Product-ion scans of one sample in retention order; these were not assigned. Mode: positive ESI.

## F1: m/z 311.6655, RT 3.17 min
115.082 19
116.003 9
116.069 76
117.069 16
120.070 27
120.084 20
126.066 8
136.076 12
152.068 23
217.115 14
217.139 25
219.130 15
234.134 20
235.138 15
236.144 16
245.134 37
246.131 17
261.124 10
263.137 100
287.000 19

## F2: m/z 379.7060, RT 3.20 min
102.047 7
118.085 100
119.087 21
143.117 13
169.094 13
169.128 10
170.093 11
170.124 7
171.112 40
173.110 10
183.108 10
195.112 8
197.090 8
197.130 9
199.107 51
217.133 57
227.104 23
229.119 30
230.115 7
243.151 8
244.133 7
245.126 80
246.130 14
247.127 25
265.112 9
268.168 33
269.167 19
298.155 8
298.174 7
320.187 9
344.181 44
345.189 9
346.183 7
355.074 10
356.181 6
370.720 11

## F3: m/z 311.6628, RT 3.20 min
115.056 11
116.068 100
120.081 20
136.075 10
193.992 10
217.132 44
218.127 9
233.122 14
235.066 12
235.143 27
236.124 7
245.122 13
261.116 11
263.137 45
264.141 16
271.263 8

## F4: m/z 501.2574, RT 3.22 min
115.086 6
120.077 4
155.080 9
167.066 4
167.945 4
173.125 8
183.145 11
185.085 4
213.088 8
215.135 4
217.112 4
218.084 6
218.138 4
222.123 4
229.147 4
230.071 4
230.110 100
231.116 11
232.114 4
252.137 9
268.166 5
269.159 7
299.184 4
321.125 4
329.186 5
337.222 8
340.190 4
343.182 4
348.091 4
348.186 4
362.182 4
374.206 4
400.206 4
408.196 5
409.185 6
425.247 4

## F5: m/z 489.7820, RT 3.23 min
86.100 7
101.066 6
135.002 4
167.056 3
173.115 6
173.134 6
181.057 6
198.081 3
201.123 21
226.076 4
226.120 5
227.094 4
229.154 21
230.152 9
243.106 5
261.132 5
313.983 3
326.206 100
327.196 3
327.215 4
340.151 4
341.151 4
384.195 5
390.224 4
392.190 4
395.209 5
409.130 4
437.209 5
453.237 14
454.250 10
455.236 4
475.218 3
481.254 4
481.856 3

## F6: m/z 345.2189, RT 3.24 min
86.099 4
93.045 4
108.018 4
110.040 5
110.068 24
111.074 5
116.072 27
136.077 4
166.047 4
166.070 5
178.128 21
179.134 4
182.952 3
183.139 4
190.110 6
206.111 3
206.134 5
207.131 3
223.153 28
224.155 15
229.152 100
230.153 17
231.844 3
233.133 3
234.113 6
251.091 5
251.150 64
252.155 13
261.137 5
291.186 3
299.083 3
303.027 3
319.215 7
330.187 4
331.177 7

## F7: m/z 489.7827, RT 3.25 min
171.081 5
173.128 33
198.120 6
200.141 6
201.124 14
202.127 5
209.089 6
211.133 8
226.079 6
226.120 15
227.113 5
229.155 31
230.155 11
251.118 6
283.148 7
310.202 6
314.143 8
324.171 7
326.206 100
327.212 21
339.140 7
340.161 13
341.133 7
341.181 7
375.711 6
376.214 10
392.196 5
404.213 6
408.203 5
409.242 5
410.171 5
426.244 8
431.257 5
453.249 22
461.204 5
487.220 5

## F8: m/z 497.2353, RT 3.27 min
116.070 100
117.074 19
118.076 6
119.047 8
136.074 27
157.060 21
170.140 7
173.115 6
183.146 6
185.055 8
186.063 6
202.074 8
212.069 8
217.125 6
226.082 11
229.095 7
230.073 20
231.080 6
235.118 7
242.994 7
243.115 7
261.117 11
279.127 8
280.993 6
310.941 6
328.113 7
337.101 6
341.185 6
346.209 8
357.150 6
389.211 13
398.064 6
399.181 8
425.149 6
477.203 11
489.156 6

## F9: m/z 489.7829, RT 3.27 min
115.083 9
128.107 7
173.127 62
174.128 5
198.123 12
201.125 11
226.073 10
226.113 23
227.136 14
228.119 9
229.154 34
230.152 13
232.893 4
243.163 16
251.173 9
262.124 7
271.103 6
301.027 12
324.181 10
326.210 100
326.704 4
327.217 20
330.172 7
340.001 5
340.132 12
364.038 11
374.184 12
378.057 6
391.196 8
412.204 13
425.254 11
437.218 11
446.193 5
453.253 11
479.185 6

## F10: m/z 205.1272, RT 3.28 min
178.120 15
187.104 13
205.128 100

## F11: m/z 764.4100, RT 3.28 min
120.982 13
181.123 19
215.138 100
226.045 12
226.122 13
226.148 12
230.127 19
248.132 14
261.146 15
280.204 13
310.196 13
316.179 14
340.160 24
341.089 12
345.092 11
373.205 13
406.226 11
409.160 14
410.243 11
420.209 14
426.263 15
430.241 12
432.204 11
447.224 11
453.237 20
454.220 11
471.272 16
506.268 11
508.139 19
509.157 13
523.248 11
582.219 11
648.330 11
653.362 20
661.329 18
665.299 12

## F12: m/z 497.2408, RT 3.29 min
116.070 100
116.107 6
185.057 24
186.081 11
211.125 17
227.128 20
230.078 47
230.113 22
231.118 16
233.113 12
234.135 15
245.119 16
247.106 30
249.112 16
262.151 17
279.116 38
282.105 20
328.094 8
334.908 17
345.123 20
346.099 14
358.154 16
365.181 17
454.182 17
462.799 21
472.282 16
488.280 11

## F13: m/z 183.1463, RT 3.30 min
98.980 10
107.957 12
113.961 24
131.972 7
148.973 9
156.084 14
156.138 40
157.140 8
159.968 22
160.942 5
160.971 12
177.977 10
183.150 100

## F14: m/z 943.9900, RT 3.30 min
205.199 5
210.860 11
211.140 11
288.121 7
335.126 6
407.147 7
425.231 7
427.149 9
467.177 13
477.991 7
526.266 3
555.192 5
596.212 5
633.100 9
709.216 9
752.858 6
790.435 6
868.251 9
873.424 5
874.420 5
879.499 4
887.995 5
907.271 5
909.353 4
943.995 100

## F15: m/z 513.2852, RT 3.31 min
171.147 23
173.125 5
199.141 22
200.148 4
217.133 6
227.102 5
245.112 100
246.116 7
247.119 3
297.191 3
342.175 5
374.168 3
375.229 2
427.265 4
455.252 7
456.271 3
473.289 3

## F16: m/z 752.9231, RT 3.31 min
127.093 16
160.064 15
183.143 25
199.115 19
215.115 21
215.141 67
226.120 17
230.114 18
239.040 18
263.102 17
268.157 14
278.057 18
281.083 14
316.180 19
317.178 17
323.133 14
331.163 32
340.157 19
357.184 20
409.235 16
425.246 33
426.235 16
427.246 21
436.215 13
453.242 21
455.224 14
506.260 16
522.274 29
537.286 16
545.287 18
594.374 19
653.358 100
654.360 48
655.350 14
707.405 16
732.431 15

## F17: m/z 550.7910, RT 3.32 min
116.069 5
133.969 3
136.075 7
183.115 2
183.148 6
184.156 4
213.085 8
217.133 9
230.076 4
230.112 100
231.115 19
235.143 17
240.167 4
245.124 8
252.134 12
253.135 4
254.147 2
263.137 12
285.195 2
331.208 2
337.181 3
337.224 16
338.233 6
360.186 3
365.215 13
366.224 6
399.208 2
400.198 3
419.717 2
433.949 3
497.276 5
498.272 2
507.101 2
507.257 7
508.259 4
514.291 2

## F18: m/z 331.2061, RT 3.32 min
149.080 11
243.147 11
258.120 10
263.045 7
265.145 12
276.011 13
286.859 9
308.124 10
314.140 8
315.233 11
316.085 13
329.193 29
331.205 100

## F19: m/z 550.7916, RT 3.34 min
136.073 4
155.078 3
183.147 7
213.089 5
217.132 7
230.113 100
231.112 7
235.142 10
240.172 4
245.127 7
252.135 6
263.138 13
337.222 11
338.227 3
360.194 2
365.216 7
479.250 2
507.254 3

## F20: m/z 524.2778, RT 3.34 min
151.046 10
168.924 11
171.148 100
172.118 12
172.153 21
195.077 12
199.099 12
199.144 70
200.142 19
231.143 10
236.131 11
245.108 23
268.132 10
279.114 17
280.182 11
285.134 11
296.146 11
336.132 11
337.170 10
342.182 10
352.205 15
395.151 16
397.210 14
424.267 11
425.149 11
425.207 53
425.707 12
426.215 13
450.250 10
463.230 10
464.263 10
479.699 10
481.255 16
482.207 11
495.243 14
508.242 38

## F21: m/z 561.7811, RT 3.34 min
136.075 31
213.085 13
217.134 39
230.113 67
231.117 10
235.143 80
236.141 14
245.119 17
249.123 7
252.095 7
263.085 7
263.138 100
264.141 11
290.104 7
291.040 8
292.126 8
329.152 7
342.158 9
359.207 24
360.199 7
365.219 8
373.226 10
377.194 10
387.209 9
405.215 8
430.266 9
430.712 16
430.738 9
431.208 11
439.192 11
456.255 10
502.271 10
507.242 8
527.275 13
528.296 10
561.780 11

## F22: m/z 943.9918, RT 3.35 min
205.120 23
226.087 14
229.154 12
253.137 14
323.169 20
337.061 9
337.183 15
341.212 9
365.121 14
382.241 23
412.143 13
496.139 10
545.953 18
575.313 11
584.967 7
591.275 8
594.320 8
600.276 13
617.342 11
654.261 8
671.215 11
700.279 12
707.303 14
714.273 8
717.263 16
720.813 11
746.296 14
773.366 21
780.870 14
791.203 12
838.318 9
843.390 11
847.014 14
883.475 15
906.414 9
943.987 100

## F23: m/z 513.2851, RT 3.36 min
120.084 2
171.148 31
172.114 2
172.155 3
183.110 3
195.116 5
199.144 20
213.147 2
217.132 5
227.100 5
229.155 2
243.152 4
245.110 100
246.118 14
247.114 6
278.125 2
278.184 2
314.178 4
342.182 12
343.182 4
346.174 3
352.132 3
355.165 6
358.207 4
373.183 2
375.244 5
393.247 2
405.202 3
414.708 2
417.208 3
427.269 7
428.267 3
453.222 3
455.270 11
456.270 4
472.286 2

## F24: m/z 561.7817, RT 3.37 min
91.056 7
102.050 7
136.075 22
208.112 7
213.080 7
217.129 38
229.153 8
230.113 50
235.112 6
235.144 100
236.149 19
245.121 13
247.128 9
254.155 8
262.151 6
263.136 48
264.142 17
336.131 7
337.221 7
357.222 6
359.210 21
360.191 17
365.188 7
365.227 8
405.205 7
430.714 11
440.277 6
445.205 6
463.241 7
484.250 16
485.248 10
503.258 7
512.245 8
527.291 39
529.299 8
561.788 16

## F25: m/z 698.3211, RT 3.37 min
86.092 26
183.151 21
189.079 21
217.080 100
227.087 22
229.097 19
229.150 77
230.158 32
233.098 29
234.110 29
247.125 20
288.115 22
309.141 20
320.151 22
332.157 18
357.154 26
359.210 18
368.177 20
372.126 20
373.808 23
377.160 34
440.248 20
441.243 31
454.193 25
459.156 18
462.230 47
463.226 34
496.173 20
518.233 33
520.299 19
555.246 24
559.719 24
588.269 18
623.024 22
667.329 23
695.453 31

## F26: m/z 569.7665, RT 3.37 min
98.058 13
126.042 20
169.120 15
195.113 13
197.050 11
197.129 92
227.111 11
230.115 24
231.104 13
235.126 15
236.008 13
245.124 28
247.079 11
265.072 16
276.122 17
279.162 12
283.105 13
301.108 12
306.863 12
310.147 22
312.851 10
336.153 16
342.179 24
342.205 14
360.186 12
376.221 34
416.210 12
441.722 11
452.210 14
464.713 15
468.712 11
473.274 100
474.286 17
525.246 15
566.307 12
569.770 16

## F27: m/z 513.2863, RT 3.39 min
171.151 38
177.034 10
197.123 9
199.142 29
211.148 13
213.130 19
217.130 21
227.107 26
235.121 13
242.144 10
245.053 7
245.077 7
245.117 100
246.112 23
252.787 7
257.868 9
277.156 12
327.200 10
342.124 9
342.182 31
366.175 7
373.163 5
400.243 10
405.692 10
424.177 15
427.282 12
430.243 10
454.004 5
455.284 18
473.283 8
487.260 5
510.298 6

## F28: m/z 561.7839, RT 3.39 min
141.058 21
218.137 20
219.130 17
230.142 16
232.122 21
235.142 100
236.155 21
238.120 18
244.170 21
245.136 16
263.145 18
296.052 20
308.135 13
317.947 21
338.209 17
357.179 33
359.188 14
361.209 16
368.963 14
369.208 23
382.197 16
408.319 19
438.213 21
472.995 16
496.019 12
502.260 24
509.304 14
519.063 15
521.217 20
521.447 15
525.287 24
527.288 14
529.144 14
559.170 15
560.143 16
560.257 16

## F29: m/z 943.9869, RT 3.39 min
232.101 6
261.138 6
339.207 2
340.052 7
341.200 6
402.911 5
409.252 4
424.981 7
428.205 6
433.938 4
440.086 5
440.244 5
453.132 2
481.484 4
489.220 5
576.224 5
680.142 6
736.272 5
740.220 7
767.368 5
785.346 5
845.937 2
849.477 4
892.910 9
902.023 4
922.052 3
943.987 100

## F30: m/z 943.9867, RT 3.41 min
139.121 13
240.937 3
295.150 13
321.193 6
340.833 5
343.195 10
349.172 11
365.807 5
392.240 6
398.241 10
402.114 7
413.213 15
424.215 14
442.196 12
451.937 5
473.089 5
474.038 10
510.964 16
593.237 9
609.099 10
610.631 4
669.053 4
677.964 7
720.265 3
724.617 2
730.885 2
759.377 5
763.893 9
789.903 8
847.414 7
941.356 9
944.000 100

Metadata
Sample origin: Staphylococcus aureus
MS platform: maXis
Preparation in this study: Extraction with 50/50 ethyl acetate/methanol, cleanup on Oasis HLB SPE cartridges (30 mg), LC-MS/MS on a maXis instrument.
Extract: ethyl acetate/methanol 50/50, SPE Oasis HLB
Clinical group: atopic dermatitis
Material: bacterial isolate extract
Title: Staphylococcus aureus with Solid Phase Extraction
